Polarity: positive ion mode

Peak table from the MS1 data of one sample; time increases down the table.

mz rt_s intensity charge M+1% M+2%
385.272 776 1.4e1 - - -
565.169 777 4.3e1 - - -
186.970 777 3.2e1 - - -
158.960 778 3.0e1 - - -
545.342 779 4.6e1 - - -
812.388 779 1.4e1 - - -
895.416 780 6.9e1 - - -
531.365 780 6.3e1 1 46 -
549.380 780 3.9e1 1 45 -
896.432 780 3.4e1 - - -
165.986 780 1.9e1 - - -
137.967 780 1.6e1 - - -
891.464 780 1.2e1 - - -
335.241 780 2.9e1 - - -
464.184 780 1.5e1 - - -
873.434 781 4.2e1 - - -
145.958 781 2.2e1 - - -
117.968 781 1.3e1 - - -
497.284 781 1.3e1 - - -
184.985 782 4.7e1 - - -
100.016 782 1.8e1 - - -
110.021 782 2.5e1 - - -
112.520 783 3.1e1 - - -
115.969 783 2.7e1 - - -
340.342 784 2.5e1 - - -
243.876 785 2.3e1 - - -
145.953 786 2.0e1 - - -
590.368 786 1.9e1 - - -
142.989 786 1.5e1 - - -
113.019 786 3.2e1 - - -
335.235 786 1.7e1 - - -
184.985 787 4.7e1 - - -
895.417 787 4.6e1 1 46 -
465.185 787 3.2e1 - - -
712.396 787 1.5e1 - - -
279.185 788 4.3e1 - - -
141.956 788 2.2e1 - - -
261.209 789 1.3e1 - - -
353.251 790 5.8e1 - - -
182.958 790 2.3e1 - - -
141.985 790 4.1e1 - - -
243.879 791 2.6e1 - - -
551.309 791 1.9e1 - - -
507.291 791 1.5e1 - - -
530.134 791 1.2e1 - - -
546.365 791 2.0e1 - - -
592.043 791 1.2e1 - - -
493.134 792 6.1e1 - - -
436.236 792 4.8e1 - - -
173.019 792 2.1e1 - - -
489.137 793 4.6e1 - - -
925.329 793 4.4e1 1 58 51
245.223 793 3.3e1 - - -
101.075 793 1.7e1 - - -
228.939 793 1.5e1 - - -
591.053 793 3.2e1 - - -
423.073 793 1.7e1 - - -
186.970 794 3.4e1 - - -
891.402 794 2.7e1 - - -
229.137 794 1.4e1 - - -
269.963 794 1.4e1 - - -
409.073 795 2.3e1 - - -
115.967 796 2.5e1 - - -
112.520 796 3.1e1 - - -
488.133 797 2.2e1 - - -
113.967 797 1.9e1 - - -
154.968 798 1.8e1 - - -
158.003 798 1.7e1 - - -
140.992 798 3.1e1 - - -
143.961 800 4.9e1 - - -
409.065 800 1.5e1 - - -
101.074 800 1.5e1 - - -
113.020 801 2.3e1 - - -
418.220 802 3.3e1 - - -
489.139 803 1.6e1 - - -
839.420 803 2.2e1 - - -
100.015 803 1.5e1 - - -
115.970 804 2.4e1 - - -
145.958 804 2.4e1 - - -
141.959 804 2.0e1 - - -
140.997 805 3.5e1 - - -
143.963 806 5.0e1 - - -
336.310 806 2.4e1 - - -
269.164 806 1.4e1 - - -
184.985 807 5.2e1 - - -
158.962 807 2.8e1 - - -
110.022 807 2.5e1 - - -
141.979 809 3.4e1 - - -
145.947 809 1.3e1 - - -
839.397 810 2.0e1 1 45 -
491.235 811 4.7e1 - - -
158.960 811 1.6e1 - - -
532.328 811 1.2e1 - - -
467.237 811 3.8e1 - - -
223.981 811 1.6e1 - - -
117.962 811 1.2e1 - - -
538.156 812 2.3e1 - - -
685.073 812 2.0e1 - - -
579.157 812 1.6e1 - - -
511.193 812 6.8e1 2 51 -
